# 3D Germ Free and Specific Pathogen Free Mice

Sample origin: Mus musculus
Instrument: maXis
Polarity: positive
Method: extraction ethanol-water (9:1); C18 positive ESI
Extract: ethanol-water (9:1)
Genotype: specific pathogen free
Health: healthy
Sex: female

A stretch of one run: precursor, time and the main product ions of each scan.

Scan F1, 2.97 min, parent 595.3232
595.3217 <999> 185.1637 <547> 213.1587 <448> 489.2471 <388> 86.0983 <261> 263.1020 <205> 235.1079 <195> 130.0873 <193>
129.1007 <185> 369.2154 <184> 312.1616 <179> 242.1117 <175> 260.1247 <171> 147.1141 <169> 101.0769 <153> 355.1682 <146>
214.1655 <138> 217.0802 <136> 466.2226 <133> 330.1627 <132> 185.1907 <123> 260.0950 <123> 357.1697 <120> 296.1338 <115>
547.2910 <115> 489.7506 <114> 513.6129 <114> 216.1399 <112> 285.1234 <112> 593.3663 <112> 133.0703 <109> 203.1028 <109>
131.0782 <107> 227.0941 <107> 252.1453 <107> 341.1817 <107>

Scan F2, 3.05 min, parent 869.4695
869.4694 <999> 867.4508 <207> 273.0499 <193> 831.2866 <172> 172.0688 <163> 554.2181 <163> 509.2832 <158> 866.3817 <158>
867.4070 <158> 175.1332 <156> 571.2928 <153> 402.1668 <151> 514.2360 <151> 359.2018 <149> 628.8776 <149> 658.2043 <149>
177.1037 <146> 232.1059 <146> 318.1365 <139> 474.2137 <139> 341.1792 <137> 508.2834 <137> 204.0880 <135> 568.3463 <135>
856.3990 <135> 267.1044 <132> 428.2202 <132> 449.2006 <132> 525.0779 <132> 427.1965 <130> 499.2749 <130> 215.1356 <128>
529.1808 <128> 608.3112 <128> 680.4471 <128> 269.1616 <125>

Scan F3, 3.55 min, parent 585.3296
230.0762 <999> 229.1553 <342> 343.1590 <325> 129.1017 <299> 300.1903 <296> 472.2386 <265> 227.1750 <228> 315.1660 <219>
230.1471 <210> 299.1641 <202> 199.1132 <199> 357.1996 <185> 140.0658 <172> 213.0513 <168> 325.1860 <168> 529.3317 <168>
583.3387 <167> 86.0953 <164> 585.3327 <163> 230.1199 <158> 244.1611 <158> 415.2071 <158> 428.2843 <157> 405.2548 <154>
132.0983 <149> 231.0804 <147> 101.0729 <146> 247.1451 <137> 360.1861 <133> 583.2335 <133> 406.2596 <130> 340.1469 <125>
470.2960 <122> 570.3362 <120> 449.2245 <118> 466.1830 <118>

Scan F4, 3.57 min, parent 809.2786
273.1328 <999> 531.1843 <704> 301.1278 <671> 809.2781 <451> 416.1569 <384> 130.0632 <334> 662.2234 <305> 340.1005 <285>
159.0953 <283> 116.0702 <266> 586.2250 <255> 663.2313 <216> 664.2043 <216> 201.1216 <214> 362.0967 <212> 532.1901 <204>
274.1314 <197> 473.1329 <187> 587.2399 <187> 514.1538 <185> 104.0543 <183> 273.1686 <179> 284.1055 <177> 302.1293 <175>
417.1494 <172> 345.1588 <168> 419.1570 <168> 142.0632 <160> 252.2243 <160> 279.1077 <160> 509.1647 <160> 134.1249 <152>
384.3000 <147> 213.1259 <145> 256.1092 <145> 433.2416 <145>

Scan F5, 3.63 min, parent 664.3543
247.1104 <999> 640.4158 <208> 662.3268 <179> 215.1405 <149> 229.1154 <149> 201.1279 <146> 232.1152 <131> 517.2314 <128>
230.1125 <126> 664.3521 <123> 345.2108 <121> 432.1506 <120> 248.1094 <110> 542.3062 <110> 572.2583 <102> 272.1718 <100>
284.1950 <99> 482.3392 <94> 545.2277 <86> 373.0245 <85> 603.3163 <85> 264.1081 <82> 532.3643 <82> 190.0925 <81>
263.0914 <81> 185.0951 <79> 120.0668 <77> 382.7582 <77> 495.7509 <77> 326.8504 <76> 462.1924 <76> 512.3163 <74>
524.6094 <73> 373.1781 <72> 542.2477 <72> 101.0789 <71>

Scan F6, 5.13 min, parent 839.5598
431.2738 <999> 432.2813 <303> 129.1033 <261> 294.1766 <133> 303.1321 <125> 434.9638 <121> 199.1767 <118> 133.0976 <116>
705.7320 <116> 186.0956 <106> 432.4427 <106> 702.6356 <106> 524.2809 <104> 566.1918 <104> 390.7521 <102> 449.2949 <102>
272.1801 <99> 212.1024 <97> 213.1605 <97> 354.8495 <97> 614.3367 <97> 286.1954 <95> 409.3099 <95> 450.2865 <95>
649.1172 <93> 365.1001 <92> 449.2578 <92> 656.2371 <92> 746.3552 <92> 268.2655 <90> 387.1767 <90> 568.3270 <90>
217.1315 <88> 436.7026 <88> 280.1078 <87> 448.2625 <87>

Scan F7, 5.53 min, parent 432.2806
432.2814 <999> 83.0862 <404> 212.9952 <314> 202.1101 <295> 274.9652 <290> 199.1127 <281> 211.1656 <276> 159.0778 <257>
207.1238 <257> 120.8753 <252> 167.0938 <247> 321.1969 <247> 363.1129 <247> 421.9990 <247> 322.1345 <243> 110.0698 <238>
187.1494 <238> 226.9264 <233> 359.0712 <233> 290.1100 <228> 105.0665 <224> 273.0928 <219> 376.1638 <219> 255.2132 <209>
318.1971 <209> 396.3325 <209> 279.1241 <205> 120.0658 <200> 159.1003 <200> 170.1215 <200> 356.2517 <200> 330.8878 <195>
119.0898 <186> 365.6667 <186> 363.7951 <181> 411.2027 <181>

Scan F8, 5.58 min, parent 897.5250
489.2350 <999> 490.2394 <447> 431.2797 <302> 491.2380 <285> 432.2828 <213> 487.2026 <140> 897.5275 <115> 841.5977 <111>
449.2845 <106> 492.2449 <105> 540.2740 <99> 692.9026 <98> 840.5718 <95> 646.3569 <94> 280.1319 <90> 110.0742 <88>
86.1011 <85> 182.0911 <85> 203.0903 <82> 484.2585 <82> 490.4742 <79> 453.2612 <76> 856.5760 <75> 361.1466 <72>
607.1858 <71> 803.3244 <71> 855.5711 <71> 261.1160 <70> 442.3717 <70> 468.3419 <70> 190.0846 <68> 375.2899 <68>
355.2647 <67> 840.6285 <66> 395.3880 <65> 429.2298 <65>

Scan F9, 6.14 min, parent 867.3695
453.1666 <999> 454.1669 <260> 455.1668 <110> 437.1964 <71> 203.0979 <66> 454.2168 <48> 438.1891 <42> 828.0347 <41>

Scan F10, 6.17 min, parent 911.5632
437.1960 <999> 438.1968 <374> 234.1336 <195> 437.2626 <177> 439.3076 <141> 238.8811 <139> 437.3058 <137> 911.5651 <132>
239.1516 <125> 735.7556 <125> 303.1395 <123> 274.8302 <121> 691.8503 <119> 439.1966 <116> 440.5417 <116> 489.1036 <116>
598.9886 <116> 608.8956 <116> 863.4010 <114> 310.2320 <112> 436.8238 <110> 522.8127 <110> 545.2192 <110> 565.1243 <110>
499.1783 <107> 143.1155 <105> 437.0834 <105> 453.1051 <105> 438.2708 <103> 707.2919 <103> 495.1494 <101> 642.1934 <101>
413.3179 <99> 611.9799 <99> 617.0753 <99> 893.0311 <99>

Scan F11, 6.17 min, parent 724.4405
437.1921 <999> 438.1990 <176> 438.2500 <130> 439.1979 <79> 247.1016 <69> 313.1777 <69> 368.8020 <68> 436.6908 <67>
303.2364 <64> 659.4503 <64> 198.9527 <62> 600.7365 <61> 152.0789 <60> 276.9963 <60> 345.0406 <59> 528.8433 <58>
437.2561 <57> 221.0096 <56> 249.9721 <54> 309.2404 <54> 323.2609 <54> 454.1678 <53> 553.1197 <53> 688.3203 <53>
499.1517 <52> 185.0507 <50> 445.2522 <50> 461.1163 <50> 183.1519 <49> 307.2233 <49> 311.1660 <49> 175.1466 <48>
271.0110 <48> 363.8218 <48> 427.1026 <48> 214.1166 <47>

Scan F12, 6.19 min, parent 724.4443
437.1924 <999> 438.1942 <291> 439.2102 <145> 437.2533 <91> 264.2634 <78> 250.1702 <63> 392.0822 <60> 126.0769 <56>
310.2726 <56> 308.1613 <54> 491.0400 <54> 647.1853 <54> 370.0553 <53> 397.2119 <52> 402.7378 <52> 551.1246 <51>
557.2510 <49> 119.0845 <48> 275.1962 <48> 343.1418 <48> 359.0602 <48> 240.1364 <47> 290.9844 <47> 338.0096 <46>
437.4265 <46> 440.2916 <45> 453.1742 <45> 606.0199 <45> 625.2401 <45> 138.0531 <44> 265.1754 <44> 319.2088 <44>
361.0669 <43> 157.0959 <42> 309.1637 <42> 335.2524 <42>
